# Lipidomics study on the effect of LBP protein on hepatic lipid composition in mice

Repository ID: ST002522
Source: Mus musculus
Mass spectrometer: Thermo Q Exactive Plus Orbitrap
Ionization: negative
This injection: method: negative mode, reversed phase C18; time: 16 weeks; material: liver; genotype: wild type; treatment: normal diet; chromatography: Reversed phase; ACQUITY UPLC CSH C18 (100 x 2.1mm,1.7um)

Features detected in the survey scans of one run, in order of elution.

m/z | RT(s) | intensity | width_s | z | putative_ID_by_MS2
219.8434 | 51 | 1.4e6 | 4 | - |
201.8001 | 53 | 2.9e6 | 5 | - |
469.0174 | 53 | 2.2e6 | 4 | - |
539.1346 | 54 | 1.1e7 | 7 | 1 |
719.1972 | 54 | 4.4e6 | 4 | - |
628.1728 | 54 | 2.7e6 | 4 | - |
435.0410 | 54 | 2.2e6 | 8 | - |
300.0371 | 54 | 1.8e6 | 6 | - |
437.0380 | 54 | 1.4e6 | 6 | - |
231.9297 | 54 | 1.1e6 | 6 | - |
330.0442 | 54 | 1.0e6 | 5 | - |
377.0828 | 55 | 2.4e8 | 6 | 1 |
466.1201 | 55 | 3.4e7 | 5 | 1 |
245.0412 | 55 | 8.9e6 | 6 | 1 |
228.0494 | 55 | 6.2e6 | 7 | 1 |
321.0414 | 55 | 5.6e6 | 5 | - | C15H13O6S-
337.0753 | 55 | 2.7e6 | 7 | - |
217.0810 | 55 | 1.7e6 | 6 | - |
378.0714 | 55 | 1.7e6 | 5 | - |
465.0998 | 55 | 1.5e6 | 8 | - |
337.0420 | 55 | 1.4e6 | 5 | - |
530.2754 | 55 | 1.3e6 | 7 | - |
271.0022 | 55 | 1.2e6 | 6 | - |
292.0699 | 55 | 1.1e6 | 9 | - |
360.0688 | 55 | 1.1e6 | 8 | - |
273.0054 | 55 | 1.1e6 | 4 | - |
540.0522 | 55 | 8.9e5 | 6 | - |
856.3954 | 55 | 8.9e5 | 6 | - |
254.9796 | 55 | 8.3e5 | 6 | - |
242.9950 | 55 | 7.2e5 | 4 | - |
265.1459 | 55 | 5.0e5 | 5 | - |
512.2651 | 56 | 3.2e7 | 7 | 1 |
283.0663 | 56 | 9.2e6 | 7 | 1 |
549.1637 | 56 | 4.8e6 | 9 | 1 |
217.0463 | 56 | 2.6e6 | 6 | - |
451.0150 | 56 | 2.6e6 | 6 | - |
499.2896 | 56 | 2.4e6 | 11 | - |
453.0122 | 56 | 1.7e6 | 6 | - |
277.0490 | 56 | 1.3e6 | 4 | - |
517.2812 | 56 | 1.3e6 | 7 | - |
347.0725 | 56 | 1.2e6 | 6 | - |
441.0885 | 56 | 1.1e6 | 6 | - |
467.1005 | 56 | 6.9e5 | 4 | - |
272.0522 | 56 | 6.9e5 | 6 | - |
215.0308 | 57 | 1.7e8 | 6 | 1 |
279.0368 | 57 | 1.3e8 | 5 | 1 |
514.2806 | 57 | 1.0e8 | 7 | 1 |
226.9944 | 57 | 2.8e7 | 5 | - |
256.0573 | 57 | 2.1e7 | 6 | 1 |
228.9915 | 57 | 8.2e6 | 5 | - |
303.0478 | 57 | 7.6e6 | 5 | 1 |
368.0742 | 57 | 4.6e6 | 6 | 1 |
275.0519 | 57 | 2.8e6 | 7 | - |
496.2704 | 57 | 1.8e6 | 7 | - |
503.1585 | 57 | 1.4e6 | 9 | - |
666.3133 | 57 | 1.2e6 | 5 | - |
609.1859 | 57 | 1.0e6 | 10 | - |
282.0824 | 57 | 1.0e6 | 7 | - |
445.0693 | 57 | 1.0e6 | 7 | - |
263.0752 | 57 | 8.2e5 | 10 | - |
392.0855 | 57 | 7.7e5 | 5 | - |
301.5435 | 57 | 7.5e5 | 9 | - |
217.1175 | 57 | 7.3e5 | 7 | - |
302.0638 | 57 | 6.4e5 | 9 | - |
391.0986 | 57 | 5.6e5 | 6 | - |
267.0715 | 58 | 7.8e7 | 7 | 1 |
243.0603 | 58 | 4.0e7 | 7 | 1 |
218.1014 | 58 | 4.9e6 | 6 | - |
269.0416 | 58 | 3.0e6 | 4 | - |
429.1231 | 58 | 2.3e6 | 9 | - |
588.2141 | 58 | 1.4e6 | 7 | - |
404.1021 | 58 | 1.1e6 | 6 | - |
301.5395 | 58 | 9.5e5 | 7 | - |
268.0682 | 58 | 7.3e5 | 7 | - |
387.1117 | 59 | 1.8e7 | 10 | 1 |
367.1025 | 59 | 1.3e7 | 6 | 1 |
341.1064 | 59 | 1.0e7 | 11 | 1 |
498.2862 | 59 | 8.8e6 | 11 | - |
376.0989 | 59 | 5.7e6 | 4 | - |
242.0780 | 59 | 5.6e6 | 10 | - | C7H17NO6P-
221.0646 | 59 | 4.1e6 | 10 | - |
208.9838 | 59 | 4.0e6 | 7 | - |
366.1062 | 59 | 3.7e6 | 6 | - |
302.0987 | 59 | 3.6e6 | 11 | - |
386.1278 | 59 | 3.2e6 | 7 | - |
455.0988 | 59 | 2.9e6 | 9 | - |
598.2428 | 59 | 2.8e6 | 8 | 1 |
308.0963 | 59 | 2.8e6 | 6 | - |
461.0438 | 59 | 2.3e6 | 5 | - |
582.2689 | 59 | 1.9e6 | 8 | - |
286.0582 | 59 | 1.0e6 | 9 | - |
325.0297 | 59 | 8.0e5 | 6 | - |
487.1749 | 59 | 6.7e5 | 9 | - |
286.9759 | 59 | 6.1e5 | 7 | - |
209.0647 | 59 | 5.1e5 | 10 | - |
333.0916 | 60 | 1.0e7 | 7 | 1 |
471.0724 | 60 | 5.2e6 | 8 | - |
298.1120 | 60 | 4.0e6 | 5 | - |
277.0715 | 60 | 3.3e6 | 7 | - |
289.0657 | 60 | 3.3e6 | 9 | - |
